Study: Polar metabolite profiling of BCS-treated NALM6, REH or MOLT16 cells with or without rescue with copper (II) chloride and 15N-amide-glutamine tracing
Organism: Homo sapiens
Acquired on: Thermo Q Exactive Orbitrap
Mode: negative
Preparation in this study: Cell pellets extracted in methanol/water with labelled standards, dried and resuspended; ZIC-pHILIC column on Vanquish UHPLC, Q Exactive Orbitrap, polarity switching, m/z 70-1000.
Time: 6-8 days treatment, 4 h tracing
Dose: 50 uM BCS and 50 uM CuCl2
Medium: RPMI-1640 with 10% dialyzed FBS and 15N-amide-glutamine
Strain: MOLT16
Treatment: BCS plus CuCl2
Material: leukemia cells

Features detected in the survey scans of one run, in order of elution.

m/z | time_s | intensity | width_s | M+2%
116.027 | 96 | 3.3e5 | 6 | -
255.101 | 96 | 3.2e5 | 5 | -
232.085 | 96 | 3.2e5 | 5 | -
243.101 | 96 | 3.1e5 | 4 | -
142.043 | 96 | 3.0e5 | 6 | -
246.100 | 96 | 2.9e5 | 5 | -
242.106 | 96 | 2.9e5 | 5 | -
244.085 | 96 | 2.8e5 | 4 | -
123.022 | 96 | 2.7e5 | 6 | -
241.085 | 96 | 2.6e5 | 4 | -
226.074 | 96 | 2.5e5 | 6 | -
240.090 | 96 | 2.4e5 | 4 | -
257.116 | 96 | 2.4e5 | 5 | -
231.090 | 96 | 2.4e5 | 5 | -
107.038 | 96 | 2.3e5 | 6 | -
127.053 | 96 | 2.3e5 | 6 | -
119.063 | 96 | 2.1e5 | 6 | -
230.069 | 96 | 2.1e5 | 5 | -
253.085 | 96 | 2.1e5 | 5 | -
229.085 | 96 | 2.1e5 | 6 | -
140.048 | 96 | 2.0e5 | 6 | -
234.100 | 96 | 1.9e5 | 5 | -
239.106 | 96 | 1.9e5 | 5 | -
285.111 | 96 | 1.9e5 | 5 | -
135.022 | 96 | 1.8e5 | 6 | -
273.111 | 96 | 1.8e5 | 5 | -
256.085 | 96 | 1.7e5 | 6 | -
281.116 | 96 | 1.7e5 | 5 | -
117.048 | 96 | 1.7e5 | 5 | -
115.032 | 96 | 1.6e5 | 5 | -
282.111 | 96 | 1.5e5 | 5 | -
257.080 | 96 | 1.5e5 | 5 | -
229.074 | 96 | 1.5e5 | 6 | -
227.095 | 96 | 1.4e5 | 5 | -
233.105 | 96 | 1.4e5 | 6 | -
834.531 | 101 | 6.2e5 | 13 | -
883.536 | 101 | 4.5e5 | 13 | -
534.304 | 101 | 2.5e5 | 10 | -
913.582 | 101 | 2.0e5 | 15 | -
773.535 | 101 | 2.0e5 | 12 | -
911.567 | 101 | 1.8e5 | 13 | -
484.307 | 102 | 9.3e5 | 9 | -
788.547 | 102 | 1.3e6 | 16 | -
810.531 | 102 | 1.1e6 | 13 | -
836.545 | 102 | 7.8e5 | 13 | -
760.515 | 102 | 7.5e5 | 15 | -
812.546 | 102 | 5.4e5 | 15 | 23
786.531 | 102 | 4.5e5 | 15 | -
838.561 | 102 | 4.5e5 | 13 | 23
857.520 | 102 | 3.1e5 | 16 | -
98.398 | 102 | 2.3e5 | 9 | -
654.304 | 104 | 1.6e6 | 10 | -
835.535 | 104 | 5.1e5 | 15 | -
863.566 | 104 | 4.3e5 | 13 | -
284.260 | 104 | 3.6e5 | 11 | -
861.551 | 104 | 3.4e5 | 16 | -
774.545 | 104 | 3.1e5 | 23 | -
434.310 | 104 | 2.4e5 | 14 | -
945.356 | 104 | 1.8e5 | 12 | -
282.281 | 104 | 1.8e5 | 12 | -
393.769 | 105 | 1.8e5 | 11 | -
766.541 | 105 | 1.4e6 | 48 | -
747.519 | 105 | 4.8e5 | 18 | -
655.307 | 105 | 4.6e5 | 9 | -
297.154 | 105 | 4.4e5 | 17 | -
776.562 | 105 | 3.3e5 | 31 | -
764.525 | 105 | 3.1e5 | 26 | -
790.548 | 105 | 2.4e5 | 12 | -
884.539 | 105 | 2.3e5 | 13 | -
859.534 | 105 | 1.8e5 | 10 | -
744.556 | 105 | 1.6e5 | 15 | -
298.944 | 106 | 7.4e5 | 9 | -
626.272 | 106 | 3.7e5 | 8 | -
722.514 | 107 | 1.7e6 | 32 | -
750.546 | 107 | 1.3e6 | 48 | 22
325.185 | 107 | 1.2e6 | 17 | -
265.148 | 107 | 1.1e6 | 14 | -
311.169 | 107 | 9.6e5 | 16 | -
312.292 | 107 | 5.3e5 | 11 | -
269.249 | 107 | 4.8e5 | 15 | -
339.200 | 107 | 3.4e5 | 13 | -
826.562 | 107 | 2.6e5 | 25 | -
456.965 | 107 | 2.4e5 | 12 | -
426.987 | 107 | 2.2e5 | 17 | -
742.541 | 107 | 1.5e5 | 26 | -
350.012 | 108 | 1.6e5 | 6 | -
748.529 | 108 | 9.6e5 | 28 | -
746.514 | 108 | 4.8e5 | 28 | -
848.603 | 108 | 4.4e5 | 54 | -
738.510 | 108 | 2.4e5 | 19 | -
226.031 | 108 | 1.5e5 | 6 | -
235.171 | 108 | 1.4e5 | 23 | -
326.188 | 109 | 2.3e5 | 17 | -
723.518 | 110 | 7.7e5 | 41 | -
846.588 | 110 | 7.2e5 | 47 | -
870.588 | 110 | 5.9e5 | 44 | -
281.249 | 110 | 5.4e5 | 16 | -
536.506 | 110 | 2.8e5 | 12 | -
845.575 | 110 | 1.8e5 | 31 | -
308.991 | 110 | 1.7e5 | 19 | -
